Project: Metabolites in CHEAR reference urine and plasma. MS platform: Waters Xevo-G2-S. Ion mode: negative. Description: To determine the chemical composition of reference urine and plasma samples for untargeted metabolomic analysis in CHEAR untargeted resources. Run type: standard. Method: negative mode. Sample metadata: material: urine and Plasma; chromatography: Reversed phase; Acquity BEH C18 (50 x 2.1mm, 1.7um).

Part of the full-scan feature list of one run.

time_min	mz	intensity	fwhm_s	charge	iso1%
1.22	773.025	1.4e3	24	-	-
1.22	278.984	1.4e3	5	-	-
1.22	827.041	1.4e3	9	-	-
1.24	453.001	2.7e3	11	-	-
1.24	322.995	2.3e3	16	-	-
1.24	318.984	2.2e3	14	-	-
1.24	466.990	2.1e3	7	-	-
1.24	601.003	2.0e3	19	-	-
1.24	246.990	1.9e3	9	-	-
1.24	555.015	1.9e3	14	-	-
1.24	669.023	1.8e3	23	-	-
1.24	547.018	1.7e3	21	-	-
1.24	713.033	1.7e3	11	-	-
1.24	259.005	1.6e3	11	-	-
1.24	727.044	1.4e3	8	-	-
1.24	515.009	1.4e3	9	-	-
1.24	500.995	1.4e3	12	-	-
1.25	299.001	2.1e3	7	-	-
1.25	523.000	2.1e3	13	-	-
1.25	697.038	2.1e3	14	-	-
1.25	463.011	2.1e3	14	-	-
1.25	795.035	2.0e3	7	-	-
1.25	465.021	2.0e3	8	-	-
1.25	339.010	1.9e3	17	-	-
1.25	533.005	1.9e3	7	-	-
1.25	597.024	1.8e3	7	-	-
1.25	553.013	1.8e3	7	-	-
1.25	316.997	1.7e3	11	-	-
1.25	545.008	1.6e3	4	-	-
1.25	603.013	1.5e3	11	-	-
1.25	809.031	1.5e3	19	-	-
1.25	356.981	1.4e3	11	-	-
1.25	781.030	1.4e3	5	-	-
1.28	321.006	2.4e3	4	-	-
1.28	314.987	2.2e3	11	-	-
1.28	308.992	2.1e3	6	-	-
1.28	594.999	2.1e3	16	-	-
1.28	567.012	2.0e3	31	-	-
1.28	410.996	1.8e3	17	-	-
1.28	905.043	1.7e3	10	-	-
1.28	373.019	1.6e3	17	-	-
1.28	681.009	1.6e3	5	-	-
1.28	453.009	1.4e3	10	-	-
1.29	291.010	2.1e3	8	-	-
1.29	343.006	2.0e3	13	-	-
1.29	298.988	1.9e3	11	-	-
1.29	527.018	1.7e3	20	-	-
1.29	559.013	1.7e3	8	-	-
1.29	765.029	1.7e3	20	-	-
1.29	757.030	1.6e3	6	-	-
1.29	202.994	1.6e3	19	-	-
1.29	402.991	1.6e3	27	-	-
1.29	236.979	1.5e3	12	-	-
1.29	693.025	1.5e3	9	-	-
1.29	563.004	1.5e3	6	-	-
1.29	530.997	1.4e3	14	-	-
1.29	689.038	1.4e3	16	-	-
1.31	318.982	2.2e3	9	-	-
1.31	743.033	1.9e3	12	-	-
1.31	427.000	1.9e3	13	-	-
1.31	548.998	1.7e3	4	-	-
1.31	413.007	1.7e3	9	-	-
1.31	573.001	1.5e3	6	-	-
1.31	773.013	1.5e3	16	-	-
1.31	783.029	1.5e3	14	-	-
1.31	376.982	1.4e3	17	-	-
1.31	213.016	1.4e3	12	-	-
1.31	650.995	1.4e3	6	-	-
1.31	329.007	1.4e3	12	-	-
1.31	526.996	1.4e3	17	-	-
1.31	753.029	1.4e3	7	-	-
1.33	318.998	2.8e3	7	-	-
1.33	246.996	2.6e3	12	-	-
1.33	403.003	2.6e3	9	-	-
1.33	382.994	2.2e3	10	-	-
1.33	635.021	2.1e3	23	-	-
1.33	395.000	2.0e3	5	-	-
1.33	448.994	2.0e3	17	-	-
1.33	719.017	1.9e3	11	-	-
1.33	503.019	1.8e3	5	-	-
1.33	450.987	1.6e3	30	-	-
1.33	649.035	1.5e3	13	-	-
1.33	330.989	1.5e3	13	-	-
1.33	767.031	1.5e3	7	-	-
1.33	251.001	1.4e3	13	-	-
1.34	228.982	3.0e3	22	-	-
1.34	352.998	2.2e3	20	-	-
1.34	396.998	2.0e3	12	-	-
1.34	341.007	1.9e3	5	-	-
1.34	649.011	1.7e3	13	-	-
1.34	583.040	1.6e3	8	-	-
1.34	378.980	1.6e3	13	-	-
1.34	727.006	1.6e3	8	-	-
1.34	392.989	1.5e3	17	-	-
1.34	585.028	1.4e3	11	-	-
1.34	735.028	1.4e3	10	-	-
1.34	343.014	1.4e3	13	-	-
1.34	769.032	1.4e3	9	-	-
1.36	264.989	3.3e3	10	-	-
1.36	361.001	2.7e3	6	-	-
1.36	296.989	2.5e3	6	-	-
1.36	300.986	2.5e3	8	-	-
1.36	348.998	2.4e3	9	-	-
1.36	597.005	2.3e3	9	-	-
1.36	733.029	2.1e3	6	-	-
1.36	759.026	2.0e3	16	-	-
1.36	292.990	1.9e3	14	-	-
1.36	491.012	1.8e3	9	-	-
1.36	509.013	1.7e3	7	-	-
1.36	434.988	1.6e3	25	-	-
1.36	220.986	1.6e3	32	-	-
1.36	617.016	1.6e3	5	-	-
1.36	697.049	1.6e3	9	-	-
1.36	440.996	1.6e3	11	-	-
1.36	543.030	1.6e3	10	-	-
1.36	176.996	1.5e3	4	-	-
1.36	324.984	1.5e3	9	-	-
1.36	432.998	1.4e3	8	-	-
1.36	497.010	1.4e3	11	-	-
1.38	376.992	2.2e3	6	-	-
1.38	312.994	1.9e3	6	-	-
1.38	406.988	1.9e3	12	-	-
1.38	306.995	1.8e3	9	-	-
1.38	429.001	1.8e3	6	-	-
1.38	795.023	1.7e3	7	-	-
1.38	661.012	1.6e3	7	-	-
1.38	386.994	1.6e3	19	-	-
1.38	222.997	1.6e3	18	-	-
1.38	460.990	1.6e3	6	-	-
1.38	420.981	1.5e3	9	-	-
1.38	456.989	1.5e3	9	-	-
1.38	302.984	1.4e3	18	-	-
1.38	328.981	1.4e3	10	-	-
1.38	659.030	1.4e3	10	-	-
1.39	338.998	2.5e3	10	-	-
1.39	372.994	2.4e3	11	-	-
1.39	356.984	2.4e3	13	-	-
1.39	278.983	2.2e3	10	-	-
1.39	473.008	2.1e3	27	-	-
1.39	259.007	2.0e3	6	-	-
1.39	362.992	1.7e3	14	-	-
1.39	775.018	1.5e3	22	-	-
1.39	482.986	1.5e3	8	-	-
1.39	366.978	1.5e3	16	-	-
1.39	437.025	1.4e3	5	-	-
1.39	647.003	1.4e3	9	-	-
1.39	755.021	1.4e3	6	-	-
1.39	268.979	1.4e3	10	-	-
1.39	763.023	1.4e3	9	-	-
1.41	471.015	2.1e3	16	-	-
1.41	619.003	2.1e3	12	-	-
1.41	507.017	2.0e3	11	-	-
1.41	539.006	1.9e3	6	-	-
1.41	439.007	1.9e3	11	-	-
1.41	380.995	1.7e3	18	-	-
1.41	408.985	1.7e3	21	-	-
1.41	364.989	1.6e3	6	-	-
1.41	342.982	1.6e3	24	-	-
1.41	236.997	1.6e3	5	-	-
1.41	593.009	1.6e3	8	-	-
1.41	631.020	1.6e3	9	-	-
1.41	332.983	1.5e3	12	-	-
1.41	511.020	1.5e3	4	-	-
1.41	583.001	1.5e3	8	-	-
1.41	425.009	1.5e3	14	-	-
1.41	955.033	1.5e3	10	-	-
1.41	801.022	1.4e3	7	-	-
1.41	873.039	1.4e3	11	-	-
1.43	342.997	2.5e3	10	-	-
1.43	357.011	2.1e3	5	-	-
1.43	535.006	1.8e3	10	-	-
1.43	299.005	1.6e3	7	-	-
1.43	187.008	1.6e3	8	-	-
1.43	891.023	1.5e3	12	-	-
1.43	268.994	1.5e3	6	-	-
1.43	405.018	1.4e3	5	-	-
1.44	551.026	2.1e3	13	-	-
1.44	599.012	2.0e3	20	-	-
1.44	519.001	1.9e3	6	-	-
1.44	498.989	1.9e3	8	-	-
1.44	342.988	1.8e3	11	-	-
1.44	371.009	1.8e3	10	-	-
1.44	553.001	1.7e3	10	-	-
1.44	459.007	1.6e3	7	-	-
1.44	745.031	1.6e3	4	-	-
1.44	537.021	1.5e3	5	-	-
1.44	574.996	1.4e3	7	-	-
1.44	414.985	1.4e3	8	-	-
1.46	479.016	2.1e3	12	-	-
1.46	454.991	2.0e3	19	-	-
1.46	382.988	2.0e3	5	-	-
1.46	352.990	1.8e3	8	-	-
1.46	484.987	1.7e3	8	-	-
1.46	775.045	1.7e3	13	-	-
1.46	699.007	1.5e3	10	-	-
1.46	881.060	1.4e3	10	-	-
1.46	689.013	1.4e3	12	-	-
1.48	302.996	2.5e3	10	-	-
1.48	533.002	1.9e3	9	-	-
1.48	477.006	1.9e3	9	-	-
1.48	777.045	1.4e3	5	-	-
1.50	324.994	2.2e3	11	-	-
1.50	125.929	2.0e3	16	-	-
1.50	618.992	2.0e3	7	-	-
1.50	197.051	1.9e3	10	-	-
1.50	719.017	1.9e3	7	-	-
1.50	512.990	1.7e3	7	-	-
1.50	761.022	1.6e3	14	-	-
1.51	597.022	2.6e3	4	-	-
1.51	412.993	2.4e3	5	-	-
1.51	741.011	1.9e3	13	-	-
1.51	435.014	1.9e3	10	-	-
1.51	372.987	1.9e3	8	-	-
1.51	474.986	1.6e3	6	-	-
1.51	450.978	1.6e3	9	-	-
1.53	447.009	2.3e3	15	-	-
1.53	731.019	2.2e3	10	-	-
1.53	482.983	1.8e3	7	-	-
1.53	470.988	1.7e3	12	-	-
1.53	791.016	1.5e3	12	-	-
1.55	469.010	3.5e3	3	-	-
1.55	364.990	2.9e3	9	-	-
1.55	601.027	2.5e3	7	-	-
1.55	449.008	2.3e3	7	-	-
1.55	939.036	2.3e3	8	-	-
1.55	400.984	2.1e3	20	-	-
1.55	238.996	2.0e3	6	-	-
1.55	302.980	1.9e3	5	-	-
1.55	789.032	1.5e3	12	-	-
1.55	645.037	1.5e3	9	-	-
1.55	701.040	1.5e3	16	-	-
1.55	707.052	1.5e3	4	-	-
1.56	483.006	3.4e3	12	-	-
1.56	318.997	3.4e3	8	-	-
1.56	360.992	3.1e3	18	-	-
1.56	411.000	2.7e3	12	-	-
1.56	346.984	2.7e3	6	-	-
1.56	579.028	2.6e3	10	-	-
1.56	465.006	2.3e3	7	-	-
1.56	665.021	2.1e3	7	-	-
1.56	304.985	2.0e3	12	-	-
1.56	767.016	1.8e3	8	-	-
1.56	401.023	1.8e3	11	-	-
1.56	625.031	1.8e3	8	-	-
1.56	839.055	1.6e3	21	-	-
1.58	537.006	3.6e3	5	-	-
1.58	525.015	3.0e3	7	-	-
1.58	466.993	3.0e3	8	-	-
1.58	499.003	3.0e3	5	-	-
1.58	623.025	2.7e3	6	-	-
1.58	315.001	2.5e3	9	-	-
1.58	615.002	2.3e3	8	-	-
1.58	485.006	2.3e3	23	-	-
1.58	581.037	2.2e3	13	-	-
1.58	941.060	1.8e3	5	-	-
1.58	170.987	1.7e3	39	-	-
1.58	328.979	1.6e3	7	-	-
1.60	348.999	3.5e3	7	-	-
1.60	371.000	3.1e3	12	-	-
1.60	471.007	3.0e3	8	-	-
1.60	713.026	3.0e3	11	-	-
1.60	543.009	3.0e3	13	-	-
1.60	230.987	2.8e3	10	-	-
1.60	795.032	2.7e3	7	-	-
1.60	487.027	2.5e3	10	-	-
1.60	112.985	2.4e3	27	-	-
1.60	343.005	2.3e3	13	-	-
1.60	1037.046	1.9e3	10	-	-
1.60	675.014	1.9e3	12	-	-
1.62	408.990	3.7e3	5	-	-
1.62	209.004	3.3e3	6	-	-
1.62	493.002	2.9e3	7	-	-
1.62	410.982	2.9e3	4	-	-
1.62	583.040	2.8e3	10	-	-
1.62	679.018	2.8e3	10	-	-
1.62	813.032	2.8e3	9	-	-
1.62	441.014	2.6e3	11	-	-
1.62	542.995	2.6e3	8	-	-
1.62	629.010	2.6e3	6	-	-
1.62	519.030	2.5e3	5	-	-
1.62	823.023	2.4e3	12	-	-
1.62	561.021	2.4e3	17	-	-
1.62	693.019	2.2e3	11	-	-
1.62	531.032	2.2e3	9	-	-
1.62	609.025	2.1e3	25	-	-
1.64	569.020	3.7e3	19	-	-
1.64	615.036	3.3e3	5	-	-
1.64	241.013	3.2e3	23	-	-
1.64	491.004	2.8e3	7	-	-
1.64	437.022	2.6e3	6	-	-
1.64	263.002	1.8e3	17	-	-
1.65	581.010	3.8e3	9	-	-
1.65	633.024	3.5e3	17	-	-
1.65	385.000	3.4e3	11	-	-
1.65	504.989	3.3e3	6	-	-
1.65	519.009	3.3e3	10	-	-
1.65	710.997	3.2e3	11	-	-
1.65	603.017	3.2e3	16	-	-
1.65	532.994	3.1e3	7	-	-
1.65	511.017	2.8e3	10	-	-
1.65	527.001	2.7e3	8	-	-
1.65	595.000	2.7e3	7	-	-
1.65	607.004	2.6e3	10	-	-
1.65	420.981	2.6e3	6	-	-
1.65	585.013	2.6e3	16	-	-
1.65	695.035	2.5e3	10	-	-
1.65	967.040	2.5e3	8	-	-
1.65	545.032	2.3e3	8	-	-
1.67	440.990	3.6e3	12	-	-
1.67	562.998	3.5e3	6	-	-
1.67	530.991	3.5e3	12	-	-
1.67	619.014	3.4e3	7	-	-
1.67	505.011	3.3e3	8	-	-
1.67	683.031	3.3e3	9	-	-
1.67	781.018	3.2e3	11	-	-
1.67	767.038	3.2e3	11	-	-
1.67	350.981	3.1e3	13	-	-
1.67	445.018	3.0e3	8	-	-
1.67	580.985	2.8e3	10	-	-
1.67	644.989	2.8e3	6	-	-
1.67	486.984	2.6e3	10	-	-
1.67	807.027	2.6e3	16	-	-
1.67	502.984	2.5e3	12	-	-
1.67	631.018	2.5e3	11	-	-
1.67	595.029	2.3e3	7	-	-
1.67	438.978	2.3e3	5	-	-
1.69	523.004	3.8e3	8	-	-
1.69	635.006	3.8e3	14	-	-
1.69	693.010	3.7e3	12	-	-
1.69	483.019	3.7e3	9	-	-
1.69	285.002	3.6e3	6	-	-
1.69	743.031	3.4e3	11	-	-
1.69	621.012	3.4e3	21	-	-
1.69	362.984	3.3e3	5	-	-
1.69	516.997	3.3e3	19	-	-
1.69	825.048	3.1e3	17	-	-
1.69	779.024	3.0e3	10	-	-
1.69	837.035	2.8e3	19	-	-
1.69	545.008	2.8e3	7	-	-
1.69	727.029	2.8e3	14	-	-
1.69	261.002	2.8e3	7	-	-
1.69	507.015	2.8e3	8	-	-
1.69	489.017	2.7e3	16	-	-
1.69	439.020	2.6e3	12	-	-
1.69	675.033	2.6e3	14	-	-
1.69	433.021	2.5e3	12	-	-
1.69	875.043	2.5e3	8	-	-
1.69	873.016	2.4e3	5	-	-
1.69	955.041	2.3e3	4	-	-
1.70	418.997	3.8e3	5	-	-
1.70	663.024	3.8e3	20	-	-
1.70	488.985	3.8e3	8	-	-
1.70	322.979	3.7e3	11	-	-
1.70	366.981	3.7e3	6	-	-
1.70	501.015	3.7e3	10	-	-
1.70	354.996	3.6e3	14	-	-
1.70	149.994	3.6e3	34	-	-
1.70	381.008	3.4e3	8	-	-
1.70	434.984	3.3e3	11	-	-
1.70	549.019	3.2e3	11	-	-
1.70	665.031	3.2e3	19	-	-
1.70	857.025	3.1e3	13	-	-
1.70	669.034	3.1e3	27	-	-
1.70	681.031	3.0e3	21	-	-
1.70	611.012	3.0e3	7	-	-
1.70	641.024	3.0e3	10	-	-
1.70	296.978	2.9e3	13	-	-
1.70	685.029	2.8e3	14	-	-
1.70	352.986	2.7e3	12	-	-
1.70	791.006	2.6e3	6	-	-
1.70	125.929	2.6e3	4	-	-
1.70	315.015	2.2e3	8	-	-
1.70	759.044	2.2e3	11	-	-
1.70	604.987	2.1e3	10	-	-
1.70	394.978	1.8e3	14	-	-
1.72	520.992	3.8e3	21	-	-
1.72	605.018	3.8e3	8	-	-
1.72	468.990	3.7e3	12	-	-
1.72	485.013	3.6e3	6	-	-
1.72	386.978	3.5e3	13	-	-
1.72	455.025	3.4e3	8	-	-
1.72	216.990	3.3e3	19	-	-
1.72	452.980	3.3e3	7	-	-
1.72	508.984	3.2e3	9	-	-
1.72	426.980	3.2e3	12	-	-
1.72	658.990	3.0e3	8	-	-
1.72	673.015	3.0e3	14	-	-
1.72	497.006	3.0e3	8	-	-
1.72	981.024	2.9e3	6	-	-
1.72	461.010	2.6e3	13	-	-
1.72	330.977	2.6e3	9	-	-
1.72	388.978	2.5e3	22	-	-
1.72	939.055	2.5e3	7	-	-
1.72	887.036	2.4e3	10	-	-
1.74	559.014	3.7e3	12	-	-
1.74	238.998	3.7e3	9	-	-
1.74	584.995	3.4e3	9	-	-
1.74	534.995	3.3e3	7	-	-
1.74	290.979	3.3e3	21	-	-
1.74	811.021	3.3e3	9	-	-
